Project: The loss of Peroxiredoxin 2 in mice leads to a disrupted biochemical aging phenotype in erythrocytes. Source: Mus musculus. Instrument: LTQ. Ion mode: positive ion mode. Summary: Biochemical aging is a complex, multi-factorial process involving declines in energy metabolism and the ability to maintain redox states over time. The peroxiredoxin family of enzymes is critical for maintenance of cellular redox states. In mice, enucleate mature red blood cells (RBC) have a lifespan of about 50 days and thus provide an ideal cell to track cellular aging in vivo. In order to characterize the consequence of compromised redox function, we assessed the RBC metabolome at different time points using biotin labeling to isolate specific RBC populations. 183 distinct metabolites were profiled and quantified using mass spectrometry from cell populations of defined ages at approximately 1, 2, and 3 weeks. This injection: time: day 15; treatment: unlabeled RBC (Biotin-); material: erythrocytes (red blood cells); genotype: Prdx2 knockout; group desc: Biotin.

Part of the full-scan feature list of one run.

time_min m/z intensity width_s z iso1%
1.13 304.0 1.6e5 2 - -
1.14 151.1 1.6e5 2 - -
1.14 150.1 6.1e5 2 - -
1.16 308.1 1.5e7 1 1 13
1.16 614.8 9.9e5 1 1 21
1.16 114.2 2.4e5 2 1 11
1.17 123.1 6.5e6 1 1 8
1.18 137.1 4.4e5 2 - -
1.24 348.9 1.8e5 2 1 14
1.24 664.0 3.7e5 2 1 25
1.26 262.1 2.5e5 2 1 13
1.26 248.1 1.0e5 2 1 16
1.27 202.2 2.1e5 2 1 17
1.30 124.1 1.4e6 2 1 6
1.30 107.1 6.3e5 2 1 5
1.30 138.9 4.0e5 2 1 8
1.30 290.1 1.1e5 2 1 17
1.31 130.1 2.2e5 2 1 11
1.32 147.0 1.5e5 2 1 13
1.34 307.2 2.0e7 2 1 14
1.34 186.1 1.1e7 2 1 10
1.34 613.2 7.4e6 2 1 29
1.34 920.1 2.9e5 1 1 48
1.34 705.0 1.6e5 1 - -
1.34 370.9 1.1e5 2 - -
1.36 182.1 1.4e5 2 - -
1.42 218.2 8.7e5 2 1 12
1.46 132.1 4.2e5 2 - -
1.50 138.2 1.1e5 2 - -
1.51 135.1 4.7e7 2 1 7
1.51 268.9 1.4e6 2 1 20
1.51 268.3 5.8e5 2 - -
1.51 528.5 1.4e5 3 - -
1.51 195.0 1.3e5 3 - -
1.51 528.9 1.0e5 2 1 48
1.52 132.1 7.7e5 2 1 10
1.55 126.1 2.3e5 2 1 17
1.63 152.1 1.4e5 19 - -
1.65 182.1 1.2e5 2 1 21
1.67 168.1 1.1e5 11 - -
1.70 191.1 1.7e5 2 - -
1.79 191.1 2.7e5 2 1 14
1.86 174.1 2.2e7 2 1 9
1.86 347.0 6.0e5 2 1 24
1.86 346.3 2.3e5 2 - -
1.86 567.9 1.1e5 2 1 25
1.86 173.3 1.6e6 2 - -
1.86 172.2 1.2e5 2 - -
1.87 247.1 1.9e5 2 1 15
1.88 166.1 4.3e5 2 1 17
1.90 100.1 1.0e5 2 - -
1.98 226.0 1.8e5 2 1 17
1.99 212.0 1.4e5 9 - -
2.05 220.1 2.0e5 2 1 11
2.08 205.1 1.8e5 2 1 18
2.13 279.9 1.4e5 2 1 8
2.18 129.1 1.0e5 3 - -
2.22 210.1 1.8e7 2 1 13
2.22 419.0 1.1e6 2 1 27
2.22 209.3 2.2e6 2 - -
2.22 418.3 4.2e5 2 - -
2.24 205.1 1.4e5 2 - -
2.24 298.1 1.1e5 2 1 17
2.27 270.0 2.0e5 2 1 15
2.30 240.1 1.1e5 5 1 17
2.31 130.2 9.6e5 8 1 11
2.47 195.9 1.7e5 63 - -
2.48 114.1 5.1e5 2 1 9
2.50 314.1 2.2e5 2 1 18
2.54 124.1 9.8e4 23 - -
2.58 197.0 3.4e5 2 - -
2.58 198.1 1.1e5 3 - -
2.60 170.1 1.0e6 2 1 15
2.60 186.9 7.0e5 2 1 13
2.60 191.1 3.2e5 2 - -
2.60 359.0 1.9e5 2 - -
2.60 360.0 1.1e5 2 1 27
2.60 261.1 1.1e5 2 1 17
2.60 192.1 9.9e4 2 1 22
2.60 169.1 4.3e6 2 - -
2.60 186.0 2.4e6 2 - -
2.60 168.2 9.4e5 2 - -
2.60 336.7 1.8e5 1 1 36
2.60 358.1 1.0e5 2 - -
2.61 352.8 1.7e5 2 - -
2.62 384.7 1.2e5 2 - -
2.62 185.1 1.0e7 2 - -
2.62 201.9 3.1e6 2 1 10
2.62 368.9 2.5e6 2 1 22
2.62 368.2 9.5e5 2 - -
2.62 457.1 6.8e5 3 1 44
2.62 385.5 5.7e5 2 1 11
2.62 207.1 4.7e5 2 1 12
2.62 390.9 4.2e5 2 1 21
2.63 367.3 1.5e5 2 - -
2.63 390.2 1.3e5 2 - -
2.64 201.2 5.5e5 3 - -
2.68 195.9 1.5e5 6 - -
2.69 358.1 2.2e5 3 1 17
2.74 398.7 1.5e6 2 1 39
